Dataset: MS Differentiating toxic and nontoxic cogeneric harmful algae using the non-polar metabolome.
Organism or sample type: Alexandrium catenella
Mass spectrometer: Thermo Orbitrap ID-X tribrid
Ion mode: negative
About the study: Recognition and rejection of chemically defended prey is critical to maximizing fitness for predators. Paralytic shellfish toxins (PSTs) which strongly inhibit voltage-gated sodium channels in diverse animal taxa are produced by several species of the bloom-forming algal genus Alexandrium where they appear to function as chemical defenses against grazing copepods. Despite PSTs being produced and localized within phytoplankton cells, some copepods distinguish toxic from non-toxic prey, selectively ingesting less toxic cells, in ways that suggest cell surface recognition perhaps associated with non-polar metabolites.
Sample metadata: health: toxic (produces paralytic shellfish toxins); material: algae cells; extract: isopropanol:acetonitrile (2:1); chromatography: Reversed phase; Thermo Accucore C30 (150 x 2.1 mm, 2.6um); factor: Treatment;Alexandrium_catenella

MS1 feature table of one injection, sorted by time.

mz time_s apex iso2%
969.560 342 3.5e5 -
595.542 342 1.9e5 -
1113.654 342 1.6e5 -
528.511 342 1.2e5 -
541.488 342 9.2e4 -
809.594 342 8.7e4 -
551.033 342 8.7e4 -
1031.686 342 8.4e4 -
336.993 342 8.3e4 -
665.409 342 8.2e4 -
849.577 342 8.0e4 -
970.563 342 3.9e5 -
593.487 342 3.2e5 -
591.404 342 2.2e5 -
542.491 342 2.1e5 -
259.002 342 1.6e5 -
703.494 342 1.6e5 -
1461.003 342 1.3e5 -
294.179 342 1.2e5 -
781.543 342 1.1e5 -
1158.841 342 1.1e5 -
727.508 342 1.1e5 -
685.486 342 9.0e4 -
1247.310 343 5.0e5 -
565.405 343 2.6e5 -
173.435 343 1.6e5 -
204.989 343 1.5e5 -
939.660 343 1.3e5 -
564.408 343 1.2e5 -
590.408 343 1.2e5 -
194.989 343 1.1e5 -
213.015 343 9.0e4 -
565.047 343 8.9e4 -
497.025 343 8.9e4 -
1460.000 343 8.7e4 -
549.018 343 8.3e4 -
1053.582 343 8.3e4 -
844.594 343 8.1e4 -
1742.019 344 2.1e5 -
722.487 344 1.7e5 -
883.479 344 1.5e5 -
976.512 344 1.3e5 -
769.474 344 9.7e4 -
1091.708 344 9.6e4 -
816.593 346 4.2e5 -
883.577 346 2.5e5 -
1007.485 346 1.7e5 -
1000.530 346 1.5e5 -
905.652 346 1.2e5 -
1080.556 346 9.7e4 -
973.511 346 4.0e5 45
1119.515 346 2.4e5 33
691.501 346 1.6e5 -
1115.540 346 1.1e5 -
628.552 346 1.0e5 -
1672.914 346 1.0e5 78
937.534 346 1.0e5 -
368.998 346 9.9e4 -
929.567 346 9.8e4 -
633.619 346 8.8e4 -
1083.534 346 8.1e4 -
1014.726 346 8.0e4 -
200.859 347 1.6e5 -
955.583 347 1.5e5 -
931.668 347 1.2e5 -
645.495 347 9.5e4 -
742.530 347 9.2e4 -
1041.499 347 8.0e4 -
413.005 347 7.9e4 -
909.593 347 3.7e5 -
173.436 347 1.2e5 -
1047.682 347 1.0e5 -
305.003 347 8.0e4 -
757.543 348 1.2e5 -
1187.503 348 8.2e4 -
970.528 348 8.1e4 -
1133.531 348 7.8e4 -
988.710 349 2.9e5 24
724.519 349 2.8e5 -
678.529 349 2.3e5 -
923.502 349 1.1e5 -
1466.974 349 8.9e4 -
383.014 349 8.1e4 -
989.490 350 1.4e5 -
1907.054 351 9.2e4 72
748.503 351 8.3e4 -
194.989 351 8.2e4 -
749.499 351 3.1e5 -
333.018 351 8.5e4 -
1020.676 352 2.2e5 33
1009.555 352 9.5e4 -
280.986 352 9.3e4 -
1258.005 352 8.7e4 -
552.520 352 8.7e4 -
801.574 352 2.3e5 -
981.524 352 1.2e5 -
284.997 352 9.6e4 -
680.515 353 1.8e5 -
1010.558 353 9.9e4 -
1086.518 353 2.5e5 25
397.889 353 1.3e5 -
1958.074 353 1.1e5 -
1663.876 353 8.5e4 -
926.673 353 8.3e4 -
248.961 354 2.6e5 -
1008.502 354 1.2e5 -
1303.816 354 1.0e5 -
836.313 354 9.1e4 -
156.981 355 1.9e5 -
1396.766 355 1.2e5 -
384.935 355 9.6e4 -
1045.680 355 9.2e4 -
353.004 355 8.8e4 -
619.019 355 8.7e4 -
895.577 355 8.6e4 -
999.697 355 4.6e5 23
1025.713 355 1.6e5 -
1123.711 355 1.0e5 -
170.833 355 8.3e4 -
1002.536 356 2.1e5 26
811.594 356 1.9e5 -
593.082 356 1.2e5 -
332.998 356 9.9e4 -
180.989 356 9.9e4 -
218.989 356 9.0e4 -
672.871 356 8.8e4 -
449.023 356 7.9e4 -
1368.731 356 2.4e5 27
883.523 356 2.0e5 -
707.528 356 1.8e5 -
997.555 356 1.7e5 25
1069.613 356 1.5e5 -
1382.750 356 1.3e5 -
1566.967 356 8.8e4 -
509.459 357 2.1e5 -
1100.799 357 1.7e5 -
977.490 357 1.6e5 -
501.036 357 1.1e5 -
417.017 357 9.7e4 -
1027.566 358 1.8e5 -
912.504 358 1.3e5 -
709.562 358 1.1e5 -
370.994 358 8.3e4 -
469.030 359 1.4e5 -
735.578 359 1.1e5 -
368.999 359 8.9e4 -
1071.682 360 2.7e5 20
238.995 360 9.4e4 -
233.005 360 8.4e4 -
1247.745 360 1.5e5 53
483.045 361 9.5e4 -
1041.704 361 8.7e4 -
303.007 361 8.1e4 -
597.017 361 8.0e4 -
715.039 361 7.9e4 -
831.636 361 9.3e4 -
216.990 361 8.5e4 -
1069.757 361 8.2e4 -
667.515 362 1.4e5 -
1043.683 362 1.1e5 -
1109.554 362 3.6e5 34
209.004 362 8.2e4 -
1205.755 362 8.1e4 -
415.021 362 8.0e4 -
998.577 363 4.6e5 -
1191.740 363 3.0e5 30
1946.153 363 1.8e5 -
987.544 363 1.6e5 -
401.005 363 1.0e5 -
326.988 363 9.3e4 -
555.007 363 8.7e4 -
236.996 363 8.2e4 -
244.986 363 7.9e4 -
300.992 363 1.1e5 -
467.014 363 9.6e4 -
350.988 363 8.7e4 -
351.008 363 8.2e4 -
986.541 364 1.2e5 -
341.145 365 1.1e5 -
433.012 365 9.7e4 -
465.018 365 9.7e4 -
369.035 365 7.9e4 -
368.998 365 7.8e4 -
693.531 365 3.7e5 -
1147.713 365 3.0e5 26
355.019 365 1.8e5 -
423.007 365 1.5e5 -
356.998 365 1.0e5 -
305.023 365 9.4e4 -
1093.736 365 8.6e4 -
565.011 365 8.1e4 -
547.022 365 8.0e4 -
697.048 365 8.0e4 -
358.994 366 1.2e5 -
452.998 366 8.2e4 -
383.014 366 8.1e4 -
212.911 366 1.7e5 -
777.565 366 1.5e5 -
336.993 366 7.8e4 -
974.684 367 8.1e4 -
